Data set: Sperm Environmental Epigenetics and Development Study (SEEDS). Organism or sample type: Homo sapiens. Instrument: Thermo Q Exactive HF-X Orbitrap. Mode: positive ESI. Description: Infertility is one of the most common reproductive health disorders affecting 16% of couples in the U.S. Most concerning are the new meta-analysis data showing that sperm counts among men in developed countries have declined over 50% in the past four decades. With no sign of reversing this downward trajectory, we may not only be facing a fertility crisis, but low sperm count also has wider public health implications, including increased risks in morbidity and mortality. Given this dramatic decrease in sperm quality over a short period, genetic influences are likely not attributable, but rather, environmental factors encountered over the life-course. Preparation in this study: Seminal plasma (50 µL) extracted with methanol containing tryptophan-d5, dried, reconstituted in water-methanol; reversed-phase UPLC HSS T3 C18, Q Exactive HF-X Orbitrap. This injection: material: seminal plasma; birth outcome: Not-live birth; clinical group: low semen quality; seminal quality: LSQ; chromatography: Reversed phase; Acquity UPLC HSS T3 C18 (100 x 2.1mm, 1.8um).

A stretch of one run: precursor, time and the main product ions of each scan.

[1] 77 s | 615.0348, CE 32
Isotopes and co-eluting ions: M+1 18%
56.9652;10
84.9598;22
98.9755;30
115.0070;8
116.9861;8
124.9911;94
126.9705;8
140.9865;8
143.0016;66
144.9806;5
158.9963;12
161.0126;16
168.9813;26
186.9919;59
205.0022;59
211.0271;11
223.0129;17
229.0390;4
230.9791;16
248.9917;89
255.0170;9
267.0035;28
273.0292;6
275.0050;4
299.0066;10
317.0179;30
319.0005;15
337.0085;7
342.9993;8
361.0076;18
386.9831;11
404.9976;91
423.0081;100

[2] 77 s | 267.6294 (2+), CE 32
56.0497;23
70.0653;16
74.0601;100
76.0392;22
84.0445;70
102.0547;16
110.0715;51
116.0706;15
124.9905;13
130.0503;8
140.0703;18
143.0022;11
156.0772;34
158.0931;15
168.0661;10
172.0606;15
175.1192;50
176.0820;19
185.0915;15
203.1028;38
205.0030;9
213.0885;8
221.1026;43
223.0092;11
228.0974;18
231.0971;15
232.0842;10
248.9956;18
249.0980;64
250.0935;22
267.6319;12
286.1518;10
304.1609;79
415.1912;15
433.2033;57
434.2054;9

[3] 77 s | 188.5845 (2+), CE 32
70.0653;6
71.0687;5
85.0285;22
101.9968;4
116.0707;64
117.0741;100
118.0747;7
129.0187;8
134.0042;5
139.0026;15
147.9919;6
156.0765;4

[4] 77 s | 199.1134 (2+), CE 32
69.0699;9
74.0964;12
84.0446;44
86.0964;100
110.0716;28
116.0708;6
117.7737;5
129.0665;10
132.9782;6
135.0257;8
153.1020;14
155.0790;5
156.0779;27
157.0721;8
163.0854;7
170.9150;6
176.0828;6
181.0704;28
199.1094;31
220.1188;16
221.1040;18
248.1138;21
249.0981;34
266.1244;12
267.1113;23
284.1327;5
286.1496;13

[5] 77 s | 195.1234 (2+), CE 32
69.0699;11
84.0444;8
84.0808;29
86.0964;100
102.0553;5
125.0709;7
129.1023;47
130.0863;18
147.1131;14
157.0968;5
240.1351;8
258.1448;30
276.1572;5

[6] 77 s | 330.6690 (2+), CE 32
70.0289;16
72.0809;59
84.0444;11
84.0809;31
87.0553;53
88.0394;57
101.0711;18
110.0238;14
127.0503;13
129.1024;100
134.0456;13
139.0867;11
144.0773;15
157.0979;7
167.0816;19
172.0717;26
209.0922;44
212.1041;6
222.1227;7
226.1181;27
237.0870;21
239.1504;29
240.1338;40
254.1153;6
262.1399;27
270.1262;20
271.1406;10
292.6375;12
313.6424;25
321.6654;12
372.1879;24
373.1729;53
374.1768;6
390.1967;23
546.2889;11
556.2744;15

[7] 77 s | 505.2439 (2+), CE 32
84.0444;7
84.0808;5
110.0716;16
129.1023;7
159.0763;17
270.1082;7
404.2164;6
425.7348;4
431.2729;9
438.7263;5
474.2440;5
474.7380;6
483.2495;100
483.7511;44
568.3298;9
696.3892;4

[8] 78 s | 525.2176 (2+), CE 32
84.0446;6
84.0808;19
110.0715;36
114.0553;5
129.1022;20
159.0764;22
167.0926;8
195.0872;14
266.1631;4
270.1088;9
276.1550;8
314.1360;6
350.6633;5
424.1892;6
429.6964;11
494.2151;10
494.7129;8
503.2228;100
503.7234;43
525.2224;4

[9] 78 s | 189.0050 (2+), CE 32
84.0444;10
85.0285;100
102.0548;4
103.0389;13
116.0707;9
117.0741;8
118.0752;17
124.9900;4
129.0183;8
130.0500;19
139.0026;14
143.0013;6
147.9915;5
157.0186;5
158.9973;4

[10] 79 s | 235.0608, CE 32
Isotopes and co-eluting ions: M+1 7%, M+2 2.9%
217.0497;4
235.0607;100

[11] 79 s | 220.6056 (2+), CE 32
83.0604;5
84.0445;4
110.0715;100
111.0752;4
120.0807;4
156.0770;29
197.6030;23
198.1039;5
220.6058;16
257.1396;10
285.1347;6
303.1454;7

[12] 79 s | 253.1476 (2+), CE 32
55.0547;9
72.0809;86
84.0445;27
86.0965;26
102.0553;7
107.0485;4
110.0715;100
116.0708;6
122.0716;5
130.0501;15
136.0757;10
138.0667;6
156.0770;73
166.0610;12
167.0930;10
178.0617;10
185.1650;17
195.0879;37
234.1245;5
235.1192;41
251.1505;18
275.1252;34
293.1351;9
340.1413;5
358.1509;10
406.2218;10

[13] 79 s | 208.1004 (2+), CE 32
70.0654;6
84.0445;100
102.0550;4
112.0868;4
116.0703;9
143.5796;4
154.0616;5
162.0337;5
175.1196;20
269.1257;4
286.1513;32
287.1509;4
304.1616;11

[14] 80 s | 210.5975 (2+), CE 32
56.0498;27
58.0654;8
74.0602;50
84.0445;21
110.0714;53
136.0758;13
156.0769;100
164.0704;14
166.0598;5
228.1142;6
273.1390;4
299.1140;6
301.1291;19
302.1282;5
319.1402;19

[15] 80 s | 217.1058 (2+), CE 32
70.0653;8
74.0601;24
84.0445;29
116.0707;100
175.1194;8
199.1047;10
286.1508;12
304.1615;6

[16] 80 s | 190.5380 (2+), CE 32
84.0445;47
96.9952;7
102.0551;6
110.0233;5
111.0108;8
113.9987;5
126.0167;21
130.0500;83
131.0163;13
131.0516;4
135.0231;14
144.0652;4
144.9584;8
156.0289;6
158.9828;7
159.0473;100
162.9685;7
176.9916;10
177.0577;39
194.9997;9
215.0046;6
233.0153;31
251.0257;65
252.0266;6
269.0378;6

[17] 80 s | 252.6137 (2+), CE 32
55.0545;5
70.0650;5
72.0809;54
84.0445;28
86.0964;16
102.0551;6
107.0493;7
110.0716;100
116.0703;9
122.0714;5
130.0503;19
136.0756;14
138.0660;8
150.0659;4
155.0418;10
156.0768;56
159.9782;5
166.0610;12
167.0939;13
178.0602;13
185.1649;12
195.0879;45
216.0064;7
234.0177;21
234.1265;4
235.0121;7
235.1189;57
275.1248;24
293.1320;6
358.1514;12
406.2224;9

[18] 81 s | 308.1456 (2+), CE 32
70.0290;6
70.0653;100
84.0445;5
87.0553;26
88.0395;27
98.0237;5
112.0871;8
116.0708;60
130.0504;17
137.0094;5
159.0476;8
160.0501;5
161.0449;28
179.0557;18
196.0607;9
251.1077;5
255.1105;5
270.1127;10
280.0091;6
282.6066;6
289.9916;20
291.1198;6
327.1399;6
352.1237;7
386.2105;10
441.1886;6
442.1704;10
466.1670;7
467.1570;8
484.1808;5
500.2218;8
501.2187;17
511.2263;10

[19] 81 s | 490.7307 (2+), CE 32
84.0445;12
84.0807;7
88.0387;2
101.0710;10
102.0547;4
110.0715;28
129.1023;6
133.0613;2
147.1127;2
175.1194;2
181.0610;4
185.1026;2
195.0863;3
199.0717;2
221.1050;3
227.0662;6
232.1401;12
241.0827;2
244.0911;4
249.1513;6
304.6654;2
305.1393;3
343.2061;3
355.1232;5
360.2405;11
368.6961;2
369.1949;11
377.7035;4
417.6808;2
418.1772;2
426.6828;9
427.1801;4
481.7248;6
482.2211;7
490.7310;100
497.2964;8

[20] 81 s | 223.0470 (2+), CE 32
159.0472;5
205.0369;7
207.0323;22
209.0116;6
214.0418;5
225.0429;100
227.0218;8

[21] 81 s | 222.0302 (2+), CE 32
60.0446;4
84.0443;22
95.9881;4
96.0445;6
98.0607;8
104.9937;5
117.0110;18
126.0169;93
126.0549;90
126.5179;10
135.0222;66
135.5230;5
138.0551;100
144.0657;40
159.0473;10
168.0282;6
168.0655;33
181.0166;18
186.0764;32
190.0228;19
204.0864;34
225.0454;4
233.0172;4
248.9871;6
251.0266;6

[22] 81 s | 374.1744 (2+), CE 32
70.0286;7
84.0445;30
84.0808;36
88.0391;20
101.0711;20
102.0545;7
110.0716;46
119.0485;4
122.0708;7
129.1024;58
130.0503;46
136.0758;90
147.0765;66
167.0928;20
178.0614;12
184.1084;6
195.0884;42
209.0928;11
226.1188;8
287.1441;4
301.1367;7
308.1468;8
310.1424;26
316.6608;19
317.1610;6
321.6524;5
351.1744;6
358.1516;14
365.1728;12
365.6667;21
366.1635;4
374.1741;100
410.2078;8
438.2113;16
504.2202;14
601.2717;7

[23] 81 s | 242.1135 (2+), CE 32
70.0655;14
84.0444;100
84.0808;39
85.0481;11
95.0605;23
102.0550;65
110.0716;42
129.1029;27
130.0499;78
131.0546;9
135.0111;11
136.0872;77
148.0602;9
155.1191;12
156.0793;10
159.0474;46
164.0819;49
165.5996;23
174.1146;9
177.0575;47
178.0614;12
183.9133;15
188.1110;17
196.0095;17
197.1162;30
211.1156;13
211.6065;14
220.1183;63
220.6195;15
228.9475;18
246.9597;15
247.1575;16
270.9959;9
275.1512;15
292.1774;20
310.1857;23

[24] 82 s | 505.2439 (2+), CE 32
84.0441;6
101.0713;4
110.0717;17
129.1019;6
159.0763;20
270.1100;6
404.2170;6
431.2747;10
438.7298;4
447.7320;4
474.2496;5
474.7388;6
483.2492;100
483.7504;46
568.3287;10

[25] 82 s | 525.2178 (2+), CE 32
84.0442;5
84.0808;17
110.0716;33
114.0542;5
129.1024;19
159.0762;20
167.0930;5
195.0870;13
266.1606;5
270.1087;8
276.1545;9
314.1369;5
350.6615;5
424.1846;6
429.6954;12
494.2170;10
494.7168;7
503.2226;100
503.7232;43

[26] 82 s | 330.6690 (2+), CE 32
72.0808;11
84.0809;4
87.0552;6
88.0394;7
118.0866;12
129.1021;13
166.0725;100
209.0920;6
240.1349;4
373.1722;8

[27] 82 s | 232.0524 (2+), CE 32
78.9847;7
96.9952;4
117.0112;5
125.9722;11
126.0168;22
134.9764;21
135.0080;24
143.9821;13
146.9946;5
153.9840;7
156.0009;9
158.9808;9
159.0472;70
160.0498;7
162.9903;9
165.0055;4
171.9934;7
175.0074;7
176.9884;5
177.0233;13
177.0580;22
184.0139;23
186.0300;4
193.0182;12
196.0314;21
205.0369;88
205.5384;17
212.9209;4
214.0418;100
214.5426;19
215.0042;24
223.0468;17
234.0168;6
251.0259;42
269.0368;5

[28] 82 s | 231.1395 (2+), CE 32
60.0448;15
74.0602;8
86.0962;12
106.0500;33
126.0167;22
129.1027;11
134.9769;18
135.0125;22
140.0706;13
143.9822;23
153.9845;7
156.0004;10
159.0473;81
162.9900;11
165.0049;7
171.9964;9
177.0240;13
177.0590;40
178.0591;8
184.0134;21
193.0191;12
196.0325;20
197.0636;10
203.1027;15
204.0179;7
205.0365;95
209.0921;15
214.0422;100
215.0044;10
223.0482;14
233.0153;37
248.9898;10
251.0259;55
266.9969;9
269.0375;8
280.1651;11

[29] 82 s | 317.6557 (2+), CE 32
56.0498;17
60.0447;15
74.0599;12
84.0444;100
84.0807;37
100.0753;9
102.0552;17
106.0500;35
110.0725;15
129.1022;93
136.0756;39
141.1029;7
159.0484;13
174.9725;15
185.0928;13
190.0979;9
195.0878;8
213.0858;11
216.1340;22
216.9984;6
228.9471;9
229.1190;20
254.1250;6
257.1122;6
259.0453;20
270.9964;12
274.1372;6
291.1624;8
295.6433;10
300.1204;9
308.6475;11
309.1497;6
317.6559;53
378.1990;23
489.2265;7
507.2419;20

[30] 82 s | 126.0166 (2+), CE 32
57.0337;5
80.0495;7
81.0341;6
84.0444;100
95.9876;5
98.0600;10
104.9932;24
108.0438;18
109.0259;9
109.0407;5
113.9983;24
126.0176;7
134.9422;9
152.9535;6
